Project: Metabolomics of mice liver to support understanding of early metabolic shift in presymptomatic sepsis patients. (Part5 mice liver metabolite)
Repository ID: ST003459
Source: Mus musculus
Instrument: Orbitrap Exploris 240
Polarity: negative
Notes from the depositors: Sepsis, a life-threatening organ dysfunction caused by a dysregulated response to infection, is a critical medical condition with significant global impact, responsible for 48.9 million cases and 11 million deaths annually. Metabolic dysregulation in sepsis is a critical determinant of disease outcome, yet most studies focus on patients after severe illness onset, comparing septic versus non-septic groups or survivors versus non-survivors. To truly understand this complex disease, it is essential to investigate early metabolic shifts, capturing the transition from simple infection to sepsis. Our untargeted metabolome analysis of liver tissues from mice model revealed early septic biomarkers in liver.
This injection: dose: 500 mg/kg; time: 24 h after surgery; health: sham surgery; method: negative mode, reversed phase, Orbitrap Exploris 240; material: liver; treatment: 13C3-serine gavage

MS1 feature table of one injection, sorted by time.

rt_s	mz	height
420	461.244	6.0e4
420	685.488	5.0e4
421	799.403	2.7e5
421	244.985	2.5e5
421	415.235	1.7e5
421	429.272	1.5e5
421	350.151	1.5e5
421	625.395	9.4e4
421	103.040	9.1e4
421	543.316	8.8e4
421	590.245	7.5e4
421	612.268	6.5e4
421	111.082	6.4e4
421	189.077	5.6e4
421	611.378	5.6e4
421	522.257	5.6e4
421	738.366	5.5e4
421	500.309	5.4e4
421	163.040	5.4e4
421	512.228	5.0e4
421	629.364	1.8e5
421	180.989	1.1e5
421	583.358	1.0e5
421	137.024	9.3e4
421	619.335	7.6e4
421	468.283	7.5e4
421	567.352	6.3e4
421	699.849	4.9e4
421	688.299	4.8e4
422	439.293	1.3e5
422	229.108	1.1e5
422	660.808	1.1e5
422	321.044	8.6e4
422	559.292	6.7e4
422	241.054	4.9e4
423	798.419	2.6e5
423	410.189	1.7e5
423	437.207	1.4e5
423	749.432	4.7e4
423	624.323	1.4e5
423	546.307	1.1e5
423	556.336	1.1e5
423	157.087	7.7e4
423	611.342	4.8e4
423	201.113	4.7e4
424	563.234	2.4e5
424	449.240	1.8e5
424	344.219	1.8e5
424	485.218	1.6e5
424	376.224	1.4e5
424	512.237	1.1e5
424	495.247	9.4e4
424	399.225	9.2e4
424	458.212	8.9e4
424	380.196	8.5e4
424	510.331	8.1e4
424	182.989	7.9e4
424	372.178	7.4e4
424	497.335	6.5e4
424	487.306	6.2e4
424	390.225	5.9e4
424	217.108	5.3e4
425	364.188	3.3e5
425	490.268	2.0e5
425	398.172	1.5e5
425	392.183	1.2e5
425	405.215	1.2e5
425	463.220	1.2e5
425	461.244	8.5e4
425	285.080	6.9e4
425	478.181	5.9e4
425	514.325	5.9e4
425	723.228	3.3e5
425	655.241	2.8e5
425	561.255	2.4e5
425	672.231	2.4e5
425	447.261	1.2e5
425	348.193	1.2e5
425	668.218	1.2e5
425	255.088	1.0e5
425	510.257	9.3e4
425	415.235	7.1e4
425	853.420	4.8e4
426	378.203	3.3e5
426	493.267	1.9e5
426	483.239	1.8e5
426	230.986	1.1e5
426	144.046	1.1e5
426	492.197	6.6e4
426	406.199	5.8e4
427	227.093	3.1e5
427	261.134	3.1e5
427	585.258	8.8e4
427	507.243	5.2e4
427	257.103	4.6e4
427	751.397	1.6e5
427	754.401	1.2e5
427	408.196	8.5e4
427	72.923	8.1e4
427	962.011	5.0e4
